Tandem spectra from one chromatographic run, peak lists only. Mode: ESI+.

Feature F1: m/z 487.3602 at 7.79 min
236.029/26, 276.237/24, 279.131/19, 310.147/29, 317.183/16, 322.119/20, 343.146/22, 357.230/21, 366.301/31, 374.841/30, 377.196/21, 394.154/17, 485.249/194, 487.360/1000

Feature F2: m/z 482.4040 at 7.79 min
179.997/555, 223.060/486, 271.062/428, 285.210/422, 310.765/613, 322.939/410, 370.222/572, 371.952/405, 374.259/405, 381.301/434, 383.313/1000, 384.317/642, 422.145/462, 479.249/428

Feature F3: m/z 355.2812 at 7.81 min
173.132/42, 266.068/76, 278.158/63, 280.109/41, 285.100/53, 301.047/38, 326.242/26, 331.214/48, 353.207/67, 355.282/1000

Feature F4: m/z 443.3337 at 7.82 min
231.055/22, 246.091/23, 247.086/35, 249.122/18, 251.074/27, 285.037/21, 325.162/25, 327.176/190, 328.178/224, 329.180/27, 366.869/20, 406.237/21, 423.296/21, 443.332/1000

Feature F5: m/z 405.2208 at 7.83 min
168.994/83, 195.092/97, 207.083/63, 233.116/100, 235.092/91, 249.127/1000, 286.101/67, 289.131/65, 327.175/769, 328.177/220, 329.177/76, 350.082/93, 366.237/75, 367.409/76

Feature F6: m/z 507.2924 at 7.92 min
231.056/316, 231.093/96, 232.055/135, 259.054/288, 265.174/84, 267.137/70, 295.189/84, 307.153/79, 308.222/161, 329.121/99, 427.335/1000, 428.336/186, 452.213/72, 505.330/103

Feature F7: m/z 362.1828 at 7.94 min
196.050/163, 203.028/197, 207.079/182, 213.121/152, 221.045/189, 257.118/694, 267.085/141, 268.292/184, 285.093/614, 298.160/412, 303.110/1000, 312.141/141, 340.318/163, 362.183/590

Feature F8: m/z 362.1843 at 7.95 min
184.093/263, 248.255/223, 257.122/911, 267.101/161, 268.296/180, 285.101/551, 298.162/468, 302.193/212, 303.114/452, 312.148/317, 344.984/223, 351.148/245, 360.360/301, 362.185/1000

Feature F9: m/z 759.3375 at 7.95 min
203.131/61, 311.297/235, 312.297/181, 333.177/72, 484.279/72, 531.229/68, 565.331/67, 670.421/61, 723.363/127, 723.610/87, 733.108/86, 736.020/62, 757.830/68, 759.340/1000

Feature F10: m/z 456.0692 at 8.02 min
179.994/208, 180.999/74, 182.007/79, 191.993/244, 207.005/882, 208.011/73, 209.002/82, 255.095/301, 257.111/125, 272.055/350, 289.083/1000, 290.087/163, 291.081/106, 312.992/57

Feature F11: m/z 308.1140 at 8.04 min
166.992/71, 167.993/400, 168.016/71, 168.998/84, 173.028/86, 208.999/70, 216.085/54, 219.031/52, 243.067/73, 252.149/72, 270.103/67, 290.101/98, 293.175/63, 308.112/1000

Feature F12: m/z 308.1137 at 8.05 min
166.987/103, 167.991/812, 168.989/92, 169.007/126, 169.026/187, 169.989/184, 177.162/188, 188.055/114, 194.027/111, 218.155/124, 257.119/153, 261.249/127, 280.200/129, 308.113/1000

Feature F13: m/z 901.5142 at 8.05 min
195.115/116, 211.131/235, 222.085/133, 229.144/329, 255.154/473, 273.163/250, 401.213/1000, 445.242/229, 573.284/238, 613.347/201, 629.354/283, 630.354/144, 847.431/410, 901.514/320

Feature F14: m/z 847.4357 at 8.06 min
211.134/10, 230.151/10, 272.931/9, 350.193/11, 514.264/11, 547.325/10, 551.489/10, 632.146/8, 655.340/9, 661.350/8, 746.705/10, 808.001/15, 845.635/8, 847.436/1000

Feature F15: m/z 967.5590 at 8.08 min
211.136/38, 231.143/29, 283.279/27, 299.138/29, 612.372/29, 641.160/27, 798.728/32, 848.401/37, 848.449/27, 859.456/26, 868.569/49, 965.427/32, 965.487/34, 967.559/1000

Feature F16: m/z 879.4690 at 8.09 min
212.133/40, 255.156/32, 397.244/37, 451.263/76, 452.263/57, 494.187/49, 559.255/37, 705.377/32, 779.544/78, 783.165/36, 803.757/32, 826.526/33, 876.441/37, 879.468/1000

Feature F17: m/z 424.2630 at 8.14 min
179.097/101, 182.067/95, 223.048/81, 223.108/179, 225.131/76, 239.148/108, 251.144/1000, 252.148/110, 272.246/76, 277.091/105, 301.158/263, 307.155/78, 313.176/175, 329.185/240

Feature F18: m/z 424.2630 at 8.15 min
193.078/83, 223.046/131, 223.110/171, 224.057/38, 224.115/67, 225.125/46, 232.104/75, 251.143/1000, 252.144/283, 256.024/39, 301.159/227, 302.167/49, 329.188/142, 330.194/112

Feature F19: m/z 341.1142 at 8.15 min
175.136/60, 226.055/110, 227.057/57, 228.056/28, 259.036/1000, 260.036/158, 261.033/44, 308.137/22, 309.132/25, 324.223/25, 341.113/24

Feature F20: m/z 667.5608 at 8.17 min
237.115/87, 305.292/173, 333.288/342, 351.299/1000, 352.288/493, 353.289/97, 363.248/74, 369.311/524, 370.314/224, 387.317/200, 423.202/63, 466.211/61, 475.378/73, 667.570/195

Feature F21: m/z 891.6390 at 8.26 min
191.143/216, 239.145/48, 283.265/57, 343.204/58, 382.311/1000, 383.314/199, 384.314/105, 385.315/23, 415.269/32, 507.302/21, 510.334/68, 515.290/22

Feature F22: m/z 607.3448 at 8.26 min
228.133/33, 242.014/31, 309.282/28, 311.300/27, 319.165/27, 336.172/28, 393.230/30, 397.220/27, 452.256/31, 456.260/27, 505.131/30, 604.896/36, 605.373/33, 607.347/1000

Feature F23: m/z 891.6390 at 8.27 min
191.141/89, 255.207/39, 283.261/131, 343.203/88, 344.207/70, 360.173/32, 382.310/1000, 383.313/309, 509.299/37, 510.348/82, 515.295/146, 564.497/35, 581.861/35, 673.089/34

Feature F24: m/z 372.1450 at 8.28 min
205.158/49, 209.134/46, 219.140/59, 232.098/43, 260.020/245, 261.016/75, 261.262/73, 263.005/43, 316.084/1000, 316.143/48, 317.092/133, 318.084/105, 319.088/87, 372.146/463

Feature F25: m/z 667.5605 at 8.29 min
219.211/62, 237.221/70, 305.292/104, 333.289/282, 334.296/82, 351.299/1000, 352.289/533, 353.301/77, 369.310/631, 370.315/164, 387.326/65, 557.206/60, 607.348/62, 667.561/263

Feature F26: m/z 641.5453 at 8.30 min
288.166/201, 295.105/170, 305.290/205, 333.289/478, 351.300/1000, 352.283/978, 353.289/311, 369.311/493, 370.305/429, 382.782/186, 437.231/220, 582.265/229, 621.312/217, 623.326/193

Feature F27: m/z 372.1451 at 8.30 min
174.115/160, 191.141/283, 203.110/157, 260.022/347, 261.029/130, 261.075/155, 262.016/113, 262.172/151, 288.150/146, 316.081/1000, 318.099/121, 353.227/92, 370.272/157, 372.146/690

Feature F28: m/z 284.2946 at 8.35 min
191.182/45, 242.112/40, 269.190/38, 282.224/55, 284.292/1000

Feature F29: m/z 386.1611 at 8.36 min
169.989/113, 191.136/128, 199.052/98, 243.183/115, 249.186/120, 251.140/126, 260.019/1000, 262.020/270, 302.243/126, 312.293/145, 369.277/123, 383.316/404, 384.326/246, 386.157/973

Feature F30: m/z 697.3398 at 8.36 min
283.262/94, 311.296/92, 328.139/72, 352.286/68, 393.091/126, 525.180/270, 526.189/115, 581.244/1000, 582.246/227, 583.247/95, 637.311/541, 639.322/85, 659.285/561, 660.288/89

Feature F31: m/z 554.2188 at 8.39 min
177.090/61, 191.144/1000, 192.149/169, 269.147/61, 359.004/66, 364.086/103, 373.217/69, 387.234/146, 388.230/114, 404.111/75, 406.113/81, 450.166/79, 551.631/91, 554.219/330

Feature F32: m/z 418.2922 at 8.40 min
197.100/91, 198.135/105, 286.028/170, 305.159/123, 306.166/363, 307.171/153, 309.214/147, 316.082/155, 332.211/110, 366.188/130, 398.235/106, 416.273/202, 416.431/94, 418.296/1000

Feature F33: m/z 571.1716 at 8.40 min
188.147/100, 225.139/97, 280.154/143, 298.165/107, 302.124/101, 303.177/111, 310.212/98, 377.037/139, 399.030/315, 404.188/289, 433.268/120, 440.287/108, 569.542/95, 571.173/1000

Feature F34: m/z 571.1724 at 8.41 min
205.004/130, 234.152/125, 262.145/142, 296.203/106, 306.042/118, 377.041/104, 379.048/143, 384.185/127, 399.025/702, 404.192/233, 405.204/106, 414.298/176, 569.560/121, 571.175/1000

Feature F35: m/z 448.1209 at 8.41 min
199.966/271, 201.964/63, 241.052/34, 259.021/38, 261.919/109, 279.696/35, 279.932/1000, 280.935/157, 281.920/67, 281.965/39, 282.242/256, 299.086/35, 341.152/48, 387.192/42

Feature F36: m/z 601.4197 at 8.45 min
365.323/348, 371.237/637, 389.259/595, 436.156/661, 447.294/1000, 491.274/488, 505.326/455, 543.379/667, 585.360/378, 586.372/393, 598.376/351, 598.516/440, 598.881/345, 599.377/408

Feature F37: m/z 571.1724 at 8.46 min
221.143/63, 244.012/127, 282.146/104, 295.203/76, 331.215/68, 377.040/250, 399.028/492, 400.024/67, 401.026/128, 404.186/477, 405.220/65, 492.795/63, 569.529/353, 571.172/1000

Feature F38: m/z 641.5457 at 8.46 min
237.220/154, 325.180/129, 333.291/193, 351.299/1000, 352.288/423, 369.307/544, 371.241/134, 375.227/137, 433.252/148, 481.258/114, 582.251/261, 583.248/141, 639.470/160, 641.544/264

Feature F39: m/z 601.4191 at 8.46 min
261.159/322, 311.295/569, 389.249/695, 390.242/434, 391.257/420, 500.283/443, 503.313/420, 505.328/476, 521.413/375, 543.378/723, 545.379/552, 561.355/370, 563.374/493, 598.381/1000

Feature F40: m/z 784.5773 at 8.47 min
184.067/60, 269.094/66, 307.256/63, 309.279/1000, 310.281/463, 324.295/67, 366.186/87, 407.306/61, 441.267/109, 504.332/74, 595.369/59, 711.523/58, 727.442/80, 768.479/58

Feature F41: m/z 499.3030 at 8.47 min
167.996/20, 185.131/26, 236.122/35, 249.044/23, 295.152/22, 304.130/21, 311.140/21, 335.220/132, 343.206/52, 347.223/21, 383.083/20, 411.361/22, 497.469/21, 499.302/1000

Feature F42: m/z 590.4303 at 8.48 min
283.178/373, 291.223/360, 335.123/407, 355.204/381, 481.264/369, 530.349/1000, 533.249/398, 557.333/381, 569.532/746, 571.529/750, 587.720/525, 588.041/890, 588.407/699, 588.552/377

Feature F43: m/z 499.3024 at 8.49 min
199.966/25, 236.130/23, 241.104/21, 249.029/27, 284.021/23, 313.220/25, 330.158/21, 331.147/18, 335.217/74, 336.225/19, 344.224/18, 387.225/43, 417.442/24, 499.300/1000

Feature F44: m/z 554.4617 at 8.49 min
191.145/150, 217.126/108, 239.144/1000, 265.023/104, 299.049/101, 305.071/97, 317.079/177, 336.223/89, 337.186/129, 355.064/95, 373.206/103, 378.211/108, 398.161/86, 495.274/135

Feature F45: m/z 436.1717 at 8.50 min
179.085/176, 207.118/159, 207.987/102, 223.111/161, 230.005/94, 283.256/96, 301.160/314, 332.110/1000, 332.158/106, 333.114/339, 358.123/573, 359.127/160, 434.405/108, 436.176/811

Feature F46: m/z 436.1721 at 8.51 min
207.121/80, 209.139/74, 220.182/80, 223.112/117, 254.066/193, 258.093/87, 301.100/77, 301.155/118, 302.157/81, 332.110/1000, 333.119/192, 358.124/813, 359.127/125, 436.169/765

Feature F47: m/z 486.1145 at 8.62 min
214.066/229, 219.001/223, 230.085/335, 236.053/232, 245.108/219, 247.046/263, 257.108/310, 263.080/334, 277.147/217, 287.157/856, 288.163/287, 313.000/283, 319.128/1000, 320.134/265

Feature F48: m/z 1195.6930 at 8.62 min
211.132/48, 221.123/65, 326.293/51, 354.303/46, 506.223/53, 568.258/47, 599.335/53, 600.341/50, 604.524/91, 769.476/55, 1037.462/47, 1042.367/51, 1192.625/76, 1195.698/1000

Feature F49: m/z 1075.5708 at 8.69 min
211.132/23, 461.215/16, 479.209/19, 523.481/20, 580.326/18, 687.412/20, 701.393/16, 711.529/25, 712.527/20, 935.517/46, 936.506/15, 936.543/24, 1070.640/17, 1075.568/1000

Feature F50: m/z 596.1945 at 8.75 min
175.111/57, 191.143/529, 281.154/49, 291.160/50, 338.222/50, 383.221/69, 406.062/108, 446.090/307, 447.092/114, 448.088/72, 540.135/206, 541.131/109, 542.131/51, 596.195/1000

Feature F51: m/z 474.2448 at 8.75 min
173.130/183, 191.143/496, 225.127/81, 268.076/102, 291.073/94, 308.110/79, 309.225/157, 324.144/230, 325.138/110, 418.182/1000, 419.190/301, 420.179/121, 471.331/75, 474.247/826

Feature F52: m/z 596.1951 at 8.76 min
191.143/630, 192.148/91, 247.078/56, 383.221/151, 384.226/46, 390.035/66, 406.062/92, 446.089/443, 447.097/124, 448.091/85, 484.064/45, 540.133/244, 541.135/182, 596.195/1000

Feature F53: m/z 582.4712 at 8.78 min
193.127/95, 206.121/83, 311.290/77, 312.294/174, 325.208/72, 333.183/78, 368.351/1000, 369.353/538, 394.368/82, 446.314/71, 479.278/75, 521.812/71, 542.851/96, 582.469/92

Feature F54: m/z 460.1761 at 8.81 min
194.076/89, 209.132/232, 211.126/65, 215.143/74, 219.119/56, 222.102/271, 223.110/63, 237.127/1000, 293.192/344, 332.249/56, 356.114/383, 357.120/96, 358.108/67, 460.179/77

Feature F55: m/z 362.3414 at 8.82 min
182.155/113, 189.164/107, 194.157/99, 210.183/196, 224.199/188, 238.216/99, 238.256/76, 245.226/390, 252.235/106, 263.239/435, 264.234/90, 280.263/262, 281.266/112, 362.339/1000

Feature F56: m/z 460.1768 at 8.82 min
188.018/138, 194.079/113, 209.136/176, 222.106/201, 223.108/155, 237.124/1000, 238.132/228, 251.126/151, 275.066/135, 279.120/99, 293.187/276, 333.289/121, 356.113/393, 441.371/125

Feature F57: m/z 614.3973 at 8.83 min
191.144/249, 217.059/98, 239.143/1000, 240.148/240, 295.207/357, 296.212/93, 332.292/93, 344.212/182, 359.206/97, 399.268/633, 400.268/208, 447.271/205, 448.141/243, 449.151/192

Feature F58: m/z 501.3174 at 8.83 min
177.045/39, 187.119/63, 219.092/45, 233.093/47, 275.145/94, 279.104/101, 289.184/64, 303.136/65, 311.297/37, 361.266/36, 418.327/35, 423.392/40, 446.093/84, 501.318/1000

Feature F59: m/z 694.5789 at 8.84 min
263.230/181, 359.307/116, 377.314/1000, 378.307/338, 379.310/188, 395.329/688, 396.329/102, 537.496/144, 550.484/336, 551.493/117, 577.491/106, 691.553/132, 692.463/270, 694.581/238

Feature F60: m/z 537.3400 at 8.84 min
177.168/491, 213.076/594, 235.096/479, 282.283/931, 282.326/461, 305.183/453, 311.300/483, 322.763/517, 366.184/517, 424.189/496, 425.217/453, 477.319/564, 534.281/479, 535.318/1000

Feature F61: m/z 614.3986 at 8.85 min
191.144/623, 192.146/174, 210.073/152, 215.061/375, 239.143/957, 240.140/155, 265.158/312, 295.202/1000, 296.211/181, 343.205/704, 381.043/140, 399.266/473, 400.272/230, 447.266/260

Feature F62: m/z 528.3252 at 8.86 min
181.068/108, 209.133/542, 210.140/189, 211.066/107, 251.145/253, 252.149/105, 280.262/85, 301.094/96, 355.204/127, 362.066/1000, 363.073/124, 364.066/87, 405.222/91, 434.274/78

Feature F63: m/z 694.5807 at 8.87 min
276.154/116, 377.317/1000, 378.302/524, 379.306/170, 392.293/190, 395.327/823, 396.328/270, 413.333/210, 523.470/121, 550.483/359, 551.490/223, 691.541/150, 693.000/147, 694.580/127

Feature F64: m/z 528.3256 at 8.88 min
178.074/74, 185.081/97, 196.097/88, 209.131/1000, 210.134/217, 211.062/96, 251.141/408, 324.149/73, 329.188/235, 355.201/85, 362.069/950, 363.080/83, 364.056/102, 415.203/75

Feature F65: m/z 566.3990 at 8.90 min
191.143/1000, 191.183/136, 192.146/378, 239.140/837, 240.160/116, 245.114/90, 295.203/91, 323.195/123, 351.267/186, 352.269/90, 368.356/104, 399.267/783, 400.274/301, 431.166/80

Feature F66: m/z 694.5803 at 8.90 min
311.299/99, 332.309/144, 359.307/164, 377.318/832, 378.313/316, 379.317/99, 395.327/1000, 396.331/236, 413.326/91, 413.354/95, 550.490/301, 551.502/135, 691.557/164, 692.551/216

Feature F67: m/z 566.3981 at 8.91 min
191.143/1000, 192.145/88, 217.158/84, 239.141/282, 282.284/69, 295.205/67, 303.084/71, 310.312/96, 337.214/73, 351.260/104, 399.281/317, 400.265/90, 431.131/92, 436.853/91

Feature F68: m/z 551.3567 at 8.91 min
185.081/910, 186.090/191, 186.127/166, 189.094/171, 247.156/166, 260.121/174, 327.108/324, 351.139/169, 362.177/176, 399.231/246, 439.227/599, 478.284/241, 533.343/319, 551.359/1000

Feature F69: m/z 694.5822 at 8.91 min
288.157/78, 359.306/157, 360.307/67, 377.314/444, 378.296/406, 380.300/89, 395.326/595, 396.325/213, 549.484/101, 550.490/132, 691.423/1000, 691.571/124, 692.422/753, 692.551/87

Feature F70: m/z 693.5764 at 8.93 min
359.305/191, 377.315/341, 378.312/295, 392.307/58, 395.328/488, 396.337/176, 549.485/309, 550.484/137, 551.494/85, 575.485/62, 576.462/77, 690.545/387, 691.418/1000, 691.544/201

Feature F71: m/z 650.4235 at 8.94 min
284.151/568, 293.135/225, 369.310/267, 377.143/217, 396.270/238, 397.280/294, 456.296/376, 478.296/225, 480.116/290, 510.958/221, 533.281/253, 590.398/1000, 591.411/558, 648.607/221

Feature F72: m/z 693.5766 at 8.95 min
359.300/212, 377.322/747, 378.304/701, 379.308/220, 395.328/1000, 397.332/168, 533.279/147, 549.488/458, 550.489/295, 576.458/181, 690.542/368, 691.416/865, 691.556/338, 693.577/536

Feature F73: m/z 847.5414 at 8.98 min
372.253/95, 408.271/65, 488.237/581, 489.242/75, 531.278/398, 532.280/60, 724.528/119, 786.495/126, 804.502/708, 805.495/168, 805.976/60, 807.987/114, 844.682/79, 847.539/1000

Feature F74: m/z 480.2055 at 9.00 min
183.129/109, 198.137/65, 221.145/64, 225.132/179, 226.132/60, 239.146/91, 239.164/69, 244.143/65, 268.219/61, 295.210/1000, 296.213/90, 297.206/85, 313.218/205, 398.212/412

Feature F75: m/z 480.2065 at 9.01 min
166.992/91, 189.164/169, 211.113/80, 225.132/112, 243.140/73, 257.159/103, 261.222/162, 267.210/73, 295.209/1000, 297.211/177, 313.221/341, 340.360/84, 398.220/270, 478.444/66

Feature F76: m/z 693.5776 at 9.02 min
263.242/120, 359.304/183, 377.314/1000, 378.315/552, 379.308/209, 392.285/111, 395.327/705, 396.322/198, 549.492/524, 550.489/330, 576.467/212, 673.542/107, 689.548/116, 690.542/504

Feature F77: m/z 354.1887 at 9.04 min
195.066/22, 196.073/31, 209.080/21, 228.048/293, 229.051/46, 230.039/21, 242.056/30, 250.122/28, 254.058/37, 257.024/36, 268.081/122, 269.075/27, 319.194/26, 354.189/1000

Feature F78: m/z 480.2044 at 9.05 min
181.104/37, 183.123/65, 197.132/35, 209.152/39, 211.115/55, 225.131/91, 261.221/67, 267.217/40, 277.197/47, 295.209/1000, 296.211/98, 297.202/43, 313.218/486, 314.223/134

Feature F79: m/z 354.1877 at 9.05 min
199.166/25, 205.198/26, 206.091/26, 221.075/44, 228.046/311, 229.044/32, 230.864/33, 235.058/26, 268.079/73, 301.077/28, 303.073/25, 336.193/43, 339.325/27, 354.187/1000

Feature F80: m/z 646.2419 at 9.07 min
192.933/22, 227.123/22, 266.025/35, 404.183/27, 438.173/1000, 438.234/29, 439.177/282, 440.176/144, 441.169/26, 478.274/27, 569.418/27, 590.407/30, 644.378/20, 646.246/205

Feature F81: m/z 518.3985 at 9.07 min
191.146/165, 217.157/63, 218.167/58, 241.117/60, 247.212/160, 251.047/178, 277.215/78, 295.206/1000, 296.212/167, 297.185/44, 297.209/66, 311.202/35, 351.272/47, 417.186/36

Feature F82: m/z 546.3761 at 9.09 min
243.085/69, 258.171/80, 267.246/61, 275.152/65, 377.178/63, 434.250/172, 435.252/116, 437.204/63, 445.211/65, 489.311/65, 490.307/68, 544.359/229, 544.404/102, 546.377/1000

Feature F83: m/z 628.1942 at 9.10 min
223.063/504, 224.072/147, 225.043/257, 266.140/336, 285.011/487, 299.061/808, 300.063/260, 303.018/161, 341.014/149, 355.069/1000, 356.070/353, 357.071/223, 359.027/465, 373.079/175

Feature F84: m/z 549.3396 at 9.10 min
183.061/229, 194.126/205, 317.174/231, 319.176/187, 376.183/735, 377.191/294, 429.282/173, 437.215/240, 489.315/271, 546.375/1000, 547.287/446, 547.336/220, 547.383/328, 549.336/321

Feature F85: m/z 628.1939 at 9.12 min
223.063/321, 225.047/342, 266.139/216, 267.000/289, 281.052/306, 285.012/321, 290.189/118, 299.059/548, 300.057/127, 341.012/141, 355.071/1000, 356.073/311, 359.025/194, 360.026/177

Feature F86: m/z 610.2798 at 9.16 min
217.158/86, 239.174/49, 260.017/67, 281.149/77, 295.205/1000, 296.206/257, 297.215/59, 316.086/50, 356.063/59, 357.126/44, 444.303/49, 531.220/43, 554.211/91, 610.283/192

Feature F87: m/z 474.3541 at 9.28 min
175.147/24, 191.186/27, 212.203/29, 213.124/28, 250.110/62, 251.133/35, 293.176/25, 302.160/23, 360.213/54, 362.230/382, 363.230/153, 364.352/31, 394.337/24, 474.358/1000

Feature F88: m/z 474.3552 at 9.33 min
169.061/66, 213.043/60, 248.087/203, 250.072/74, 250.104/84, 304.316/68, 321.783/75, 360.211/71, 361.215/61, 362.231/303, 363.226/156, 392.026/93, 413.261/111, 474.352/1000

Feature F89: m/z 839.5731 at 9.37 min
249.070/1000, 350.267/708, 351.272/604, 364.281/974, 365.286/442, 430.234/327, 448.236/274, 466.253/513, 473.287/302, 480.286/264, 487.297/963, 491.297/264, 523.316/414, 837.530/353

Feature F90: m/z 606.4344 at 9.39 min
217.123/428, 235.132/335, 276.157/800, 277.162/343, 289.080/194, 295.155/227, 322.160/273, 323.167/205, 336.179/1000, 364.179/284, 434.297/329, 547.283/261, 548.286/228, 606.438/500

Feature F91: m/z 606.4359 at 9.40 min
190.119/330, 207.002/231, 217.124/250, 235.134/226, 258.149/442, 276.159/1000, 289.084/625, 295.209/251, 322.166/731, 351.261/224, 434.291/380, 494.310/334, 547.291/266, 606.427/400

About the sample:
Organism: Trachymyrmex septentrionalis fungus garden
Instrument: maXis
Extract: dichloromethane/methanol
Method: C18 reversed phase, ESI, maXis Q-TOF
Material: fungus garden
Project: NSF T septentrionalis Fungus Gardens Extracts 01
